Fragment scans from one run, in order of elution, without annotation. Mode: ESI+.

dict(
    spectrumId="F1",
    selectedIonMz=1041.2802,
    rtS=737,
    msms=[(123.1163, 5), (133.0869, 14), (177.1128, 8), (245.2282, 14), (263.2386, 20), (307.2638, 100), (308.2667, 21), (309.2752, 7), (875.5661, 7), (920.6105, 5), (1038.7566, 6), (1039.2545, 8), (1039.7651, 6), (1041.2819, 67)]
)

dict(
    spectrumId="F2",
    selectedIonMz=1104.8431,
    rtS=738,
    msms=[(133.0880, 4), (245.2272, 14), (263.2390, 22), (264.2415, 4), (281.2477, 3), (307.2639, 100), (308.2661, 20), (309.2758, 6), (1007.6598, 9), (1008.6558, 6), (1051.6794, 4), (1102.4148, 3), (1102.7648, 4), (1103.1011, 4)]
)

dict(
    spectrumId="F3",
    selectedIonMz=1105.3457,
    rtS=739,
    msms=[(133.0854, 7), (245.2278, 10), (263.2376, 25), (264.2404, 7), (281.2482, 5), (307.2639, 100), (308.2671, 22), (309.2772, 5), (351.2914, 4), (657.4597, 5), (1007.6516, 12), (1008.6646, 8), (1102.7628, 5), (1103.0977, 4)]
)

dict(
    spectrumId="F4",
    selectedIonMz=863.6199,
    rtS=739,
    msms=[(89.0599, 7), (133.0870, 10), (144.0791, 7), (177.1140, 6), (245.2311, 8), (263.2376, 14), (307.2639, 100), (308.2713, 33), (365.1064, 9), (581.8671, 5), (603.3770, 9), (743.9945, 7), (833.4720, 10), (863.6138, 45)]
)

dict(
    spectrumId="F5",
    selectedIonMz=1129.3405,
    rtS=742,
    msms=[(89.0613, 5), (177.1129, 5), (245.2278, 9), (263.2367, 19), (281.2477, 5), (307.2641, 100), (308.2669, 24), (309.2765, 7), (351.2873, 5), (1051.6796, 12), (1052.6719, 7), (1126.7670, 6), (1127.3038, 5), (1129.3337, 85)]
)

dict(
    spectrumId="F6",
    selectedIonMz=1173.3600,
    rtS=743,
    msms=[(133.0868, 6), (195.1237, 6), (239.1502, 7), (245.2266, 11), (263.2373, 16), (281.2500, 7), (283.1779, 6), (307.2640, 100), (308.2686, 22), (963.6203, 5), (1007.6562, 5), (1095.7089, 6), (1171.8363, 6), (1173.3591, 90)]
)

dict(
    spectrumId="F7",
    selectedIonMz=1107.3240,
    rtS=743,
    msms=[(111.1191, 5), (177.1122, 5), (245.2272, 14), (263.2379, 25), (264.2422, 6), (281.2474, 5), (307.2634, 100), (308.2668, 26), (309.2751, 9), (657.4605, 5), (1007.6449, 15), (1008.6606, 7), (1051.6814, 5), (1107.3188, 90)]
)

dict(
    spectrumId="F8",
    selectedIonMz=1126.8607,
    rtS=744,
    msms=[(133.0865, 10), (177.1123, 3), (195.1217, 5), (245.2283, 8), (263.2364, 17), (264.2422, 3), (281.2494, 6), (307.2637, 100), (308.2680, 26), (309.2762, 8), (679.4701, 4), (1051.6693, 9), (1052.6783, 5), (1123.7754, 4)]
)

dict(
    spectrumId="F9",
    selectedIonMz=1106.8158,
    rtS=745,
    msms=[(177.1137, 5), (245.2268, 14), (263.2380, 22), (264.2403, 4), (281.2484, 5), (307.2641, 100), (308.2658, 22), (309.2687, 4), (657.4598, 4), (1007.6499, 16), (1008.6553, 7), (1051.6774, 4), (1103.0950, 4), (1106.8197, 65)]
)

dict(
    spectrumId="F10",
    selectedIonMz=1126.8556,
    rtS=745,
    msms=[(133.0843, 4), (195.1210, 4), (239.1529, 4), (245.2263, 9), (263.2370, 19), (264.2416, 6), (281.2490, 6), (307.2631, 100), (308.2669, 20), (309.2773, 5), (1051.6775, 10), (1052.6848, 6), (1123.1035, 4), (1123.7679, 5)]
)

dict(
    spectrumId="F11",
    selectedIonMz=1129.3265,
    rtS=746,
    msms=[(133.0890, 6), (177.1105, 5), (245.2265, 13), (263.2369, 26), (281.2447, 6), (307.2631, 100), (308.2675, 31), (309.2765, 10), (363.2460, 5), (919.5959, 5), (1051.6761, 13), (1052.6814, 6), (1127.8190, 5), (1129.3307, 95)]
)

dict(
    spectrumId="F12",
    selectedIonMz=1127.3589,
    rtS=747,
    msms=[(123.1166, 5), (133.0873, 9), (165.1658, 4), (195.1243, 4), (239.1487, 6), (245.2272, 9), (263.2377, 24), (281.2508, 4), (307.2640, 100), (308.2689, 21), (309.2782, 7), (1051.6804, 10), (1052.6829, 4), (1123.7675, 4)]
)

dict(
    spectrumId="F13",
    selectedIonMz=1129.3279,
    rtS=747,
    msms=[(133.0862, 9), (195.1238, 5), (245.2262, 9), (263.2378, 21), (307.2632, 100), (308.2660, 20), (309.2759, 9), (1051.6713, 12), (1052.6870, 6), (1126.4254, 4), (1126.7666, 4), (1127.1002, 4), (1127.8214, 5), (1129.3335, 92)]
)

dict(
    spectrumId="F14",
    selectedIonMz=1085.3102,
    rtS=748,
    msms=[(133.0881, 19), (177.1126, 7), (239.1506, 12), (245.2285, 16), (263.2380, 25), (307.2625, 100), (308.2672, 29), (309.2810, 9), (875.5784, 7), (1082.7703, 10), (1083.0868, 6), (1083.2827, 13), (1083.7843, 9), (1085.3091, 74)]
)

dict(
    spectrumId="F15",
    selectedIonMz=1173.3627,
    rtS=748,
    msms=[(133.0872, 8), (195.1224, 6), (239.1488, 5), (245.2239, 6), (263.2401, 21), (281.2424, 7), (307.2636, 100), (308.2673, 26), (309.2707, 7), (963.6225, 5), (1095.7080, 8), (1096.7113, 5), (1171.8612, 6), (1173.3579, 90)]
)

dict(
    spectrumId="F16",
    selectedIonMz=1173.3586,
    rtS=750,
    msms=[(111.1168, 4), (133.0907, 5), (177.1107, 6), (239.1518, 6), (245.2290, 10), (263.2371, 23), (281.2480, 7), (306.2114, 4), (307.2636, 100), (308.2671, 23), (309.2755, 6), (1095.7041, 4), (1171.8015, 4), (1173.3597, 89)]
)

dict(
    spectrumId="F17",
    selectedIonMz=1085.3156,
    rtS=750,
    msms=[(133.0851, 13), (151.0970, 7), (239.1502, 6), (245.2286, 8), (263.2355, 19), (264.2418, 7), (307.2632, 100), (308.2679, 20), (309.2781, 11), (1082.7649, 15), (1083.0671, 6), (1083.2903, 11), (1083.7814, 9), (1085.3058, 66)]
)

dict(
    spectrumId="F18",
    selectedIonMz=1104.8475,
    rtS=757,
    msms=[(133.0865, 8), (245.2256, 11), (263.2377, 23), (264.2386, 3), (281.2498, 7), (307.2636, 100), (308.2670, 18), (309.2775, 6), (657.4622, 4), (1007.6518, 17), (1008.6536, 5), (1051.6813, 4), (1102.4208, 4), (1102.7654, 4)]
)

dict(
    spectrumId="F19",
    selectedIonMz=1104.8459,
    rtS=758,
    msms=[(111.1167, 4), (133.0877, 5), (165.1272, 4), (245.2279, 10), (263.2378, 19), (264.2435, 5), (281.2472, 4), (307.2636, 100), (308.2684, 22), (309.2758, 5), (1007.6544, 14), (1008.6540, 8), (1051.6794, 4), (1102.7576, 4)]
)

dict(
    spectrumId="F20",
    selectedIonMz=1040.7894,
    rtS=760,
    msms=[(89.0620, 5), (133.0908, 5), (177.1133, 5), (245.2266, 9), (263.2358, 13), (307.2633, 100), (308.2641, 21), (309.2785, 8), (351.2870, 4), (875.5514, 5), (1037.7246, 6), (1038.7620, 7), (1039.2620, 4), (1040.7826, 42)]
)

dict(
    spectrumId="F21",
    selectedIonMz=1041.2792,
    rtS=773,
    msms=[(133.0868, 9), (151.0971, 4), (177.1122, 4), (245.2249, 7), (263.2360, 24), (307.2642, 100), (308.2666, 15), (309.2744, 7), (875.5735, 7), (953.7053, 5), (1038.7511, 6), (1039.2579, 7), (1039.7678, 10), (1041.2804, 56)]
)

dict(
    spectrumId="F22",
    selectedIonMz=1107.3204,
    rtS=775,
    msms=[(133.0885, 6), (245.2257, 14), (263.2359, 17), (264.2409, 4), (281.2464, 5), (307.2639, 86), (308.2669, 19), (309.2715, 3), (341.2326, 4), (657.4542, 5), (1007.6517, 18), (1008.6607, 10), (1051.6797, 4), (1107.3208, 100)]
)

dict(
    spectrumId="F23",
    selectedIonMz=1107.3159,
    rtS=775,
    msms=[(133.0865, 4), (245.2266, 11), (263.2384, 17), (264.2418, 5), (281.2474, 6), (307.2639, 92), (308.2672, 27), (309.2726, 5), (657.4589, 4), (657.9567, 4), (1007.6533, 18), (1008.6535, 11), (1051.6880, 4), (1107.3201, 100)]
)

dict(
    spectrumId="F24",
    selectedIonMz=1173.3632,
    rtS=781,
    msms=[(133.0866, 5), (177.1104, 7), (239.1486, 5), (245.2263, 12), (263.2380, 22), (281.2504, 5), (283.1750, 5), (307.2637, 100), (308.2669, 17), (309.2744, 6), (1095.6926, 5), (1096.7084, 5), (1171.8037, 4), (1173.3600, 91)]
)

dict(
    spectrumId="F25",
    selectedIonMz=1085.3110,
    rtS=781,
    msms=[(133.0855, 13), (151.0975, 5), (161.1340, 5), (239.1492, 5), (245.2269, 9), (263.2352, 19), (307.2645, 100), (308.2676, 19), (309.2766, 11), (919.5941, 6), (1082.7517, 6), (1083.2861, 9), (1083.7981, 10), (1085.3060, 75)]
)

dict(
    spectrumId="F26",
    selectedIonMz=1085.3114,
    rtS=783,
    msms=[(133.0875, 11), (177.1128, 6), (245.2272, 10), (263.2378, 20), (307.2635, 100), (308.2652, 21), (309.2768, 7), (919.5975, 5), (1082.4121, 6), (1082.7443, 9), (1083.0735, 8), (1083.2863, 7), (1083.7660, 7), (1085.3102, 57)]
)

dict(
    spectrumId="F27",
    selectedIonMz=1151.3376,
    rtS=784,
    msms=[(89.0600, 4), (133.0839, 11), (177.1118, 5), (195.1247, 6), (239.1504, 6), (245.2282, 7), (263.2364, 13), (281.2420, 4), (307.2634, 100), (308.2678, 22), (309.2752, 7), (1148.8269, 4), (1149.8278, 4), (1151.3440, 62)]
)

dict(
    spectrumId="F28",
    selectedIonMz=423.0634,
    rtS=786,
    msms=[(185.0081, 2), (185.0416, 23), (186.0458, 3), (203.0524, 57), (204.0562, 5), (221.0559, 2), (365.0126, 2), (365.1055, 100), (366.1069, 14), (421.2036, 4)]
)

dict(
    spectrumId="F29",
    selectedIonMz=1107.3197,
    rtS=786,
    msms=[(133.0859, 7), (245.2263, 13), (263.2366, 24), (264.2405, 6), (281.2470, 6), (307.2632, 100), (308.2668, 21), (309.2730, 6), (365.1067, 6), (423.0633, 4), (1007.6487, 18), (1008.6529, 11), (1051.6711, 4), (1107.3179, 99)]
)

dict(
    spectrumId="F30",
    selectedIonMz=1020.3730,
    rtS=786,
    msms=[(133.0866, 13), (177.1125, 10), (239.1477, 5), (245.2263, 8), (263.2374, 16), (307.2632, 100), (308.2672, 21), (309.2778, 6), (365.1070, 6), (729.4064, 4), (1018.3429, 5), (1018.6847, 6), (1018.7700, 15), (1020.3708, 34)]
)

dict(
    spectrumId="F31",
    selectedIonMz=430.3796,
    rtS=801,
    msms=[(121.0659, 4), (136.0874, 3), (137.0922, 4), (149.0972, 4), (164.0833, 34), (165.0909, 100), (166.0945, 14), (177.0905, 4), (187.1127, 3), (205.1207, 8), (430.3803, 28)]
)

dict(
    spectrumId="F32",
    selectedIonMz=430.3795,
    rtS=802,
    msms=[(136.0918, 5), (137.0939, 5), (164.0820, 34), (165.0906, 100), (166.0938, 17), (177.0912, 3), (191.1033, 4), (205.1218, 7), (226.8901, 4), (310.8013, 4), (430.3850, 24)]
)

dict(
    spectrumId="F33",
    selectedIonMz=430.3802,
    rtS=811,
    msms=[(136.0892, 4), (137.0967, 6), (164.0825, 14), (165.0523, 5), (165.0906, 100), (166.0968, 9), (205.1243, 6), (276.9989, 3), (430.3793, 14)]
)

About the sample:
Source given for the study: food metagenome
Instrument: maXis
Study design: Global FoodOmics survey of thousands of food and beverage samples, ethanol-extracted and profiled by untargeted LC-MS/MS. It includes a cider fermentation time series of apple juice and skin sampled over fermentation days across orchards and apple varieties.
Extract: ethanol-water
Method: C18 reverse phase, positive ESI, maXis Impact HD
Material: beverage
Data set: GFOP - Food - Plate1-26;28
Accession: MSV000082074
